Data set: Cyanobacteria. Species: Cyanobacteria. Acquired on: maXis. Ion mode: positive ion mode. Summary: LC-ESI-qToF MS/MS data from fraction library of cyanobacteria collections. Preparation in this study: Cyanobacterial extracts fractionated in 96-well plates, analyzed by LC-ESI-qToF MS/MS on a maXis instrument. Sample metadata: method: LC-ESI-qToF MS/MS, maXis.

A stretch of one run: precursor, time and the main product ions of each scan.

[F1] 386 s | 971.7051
mz,intensity
363.249,10
426.383,7
437.301,51
438.302,20
463.349,8
465.334,8
479.313,34
480.317,18
484.266,7
497.324,100
498.324,67
499.332,23
500.341,9
527.293,7

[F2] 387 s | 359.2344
mz,intensity
107.093,65
133.063,54
149.136,68
167.137,59
181.114,70
193.127,76
249.224,62
266.223,54
279.166,58
293.976,62
313.175,62
323.255,57
335.123,58
357.196,100

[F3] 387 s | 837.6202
mz,intensity
229.098,3
360.221,6
363.060,3
363.251,100
364.252,23
365.260,5
423.356,4
437.297,19
438.304,7
463.358,5
497.324,28
498.330,14
541.373,3
583.310,3

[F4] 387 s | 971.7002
mz,intensity
162.208,7
313.217,8
363.253,7
437.304,42
438.302,35
479.313,27
480.318,9
481.317,7
497.251,8
497.324,100
498.322,19
499.336,15
502.774,7
577.274,11

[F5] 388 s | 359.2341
mz,intensity
67.948,50
145.104,63
151.079,51
175.143,89
189.075,51
220.936,69
231.182,60
241.201,100
262.160,58
287.187,51
293.905,53
313.129,55
323.163,59
357.200,87

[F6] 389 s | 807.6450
mz,intensity
164.929,7
273.186,9
341.294,8
363.249,100
364.251,30
365.259,9
423.363,11
437.297,9
438.307,10
467.348,84
468.353,59
469.354,17
497.320,17
505.290,8

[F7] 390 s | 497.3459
mz,intensity
138.031,5
226.952,8
337.212,9
342.151,5
435.292,5
437.302,100
438.306,28
439.304,15
477.301,12
479.313,61
480.317,21
481.326,9
494.574,10
495.315,11

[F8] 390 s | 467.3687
mz,intensity
119.092,45
133.134,40
137.151,43
185.127,53
188.101,48
215.182,45
267.104,47
368.667,46
409.857,40
429.963,39
435.270,54
464.305,75
464.351,68
465.340,100

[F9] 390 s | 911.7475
mz,intensity
245.234,9
467.228,10
467.348,100
468.352,35
473.149,10
501.329,8
514.323,9
554.881,9
583.307,8
609.748,8
637.375,10
648.416,10
873.506,10
909.528,9

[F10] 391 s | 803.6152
mz,intensity
142.943,10
167.080,8
231.142,8
320.244,8
359.215,21
360.216,18
363.158,7
363.249,66
467.348,100
468.352,52
469.353,16
525.318,8
697.300,7
801.500,10

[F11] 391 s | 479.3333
mz,intensity
113.964,38
135.117,36
147.118,39
159.112,40
175.116,36
191.102,36
197.131,37
206.134,37
229.083,43
257.230,36
296.218,40
361.980,46
437.744,43
477.297,100

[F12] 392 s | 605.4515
mz,intensity
121.099,8
148.117,8
164.921,9
217.186,7
233.199,7
349.305,8
463.352,100
464.356,68
465.359,21
481.364,25
482.362,19
505.147,8
567.261,8
602.422,7
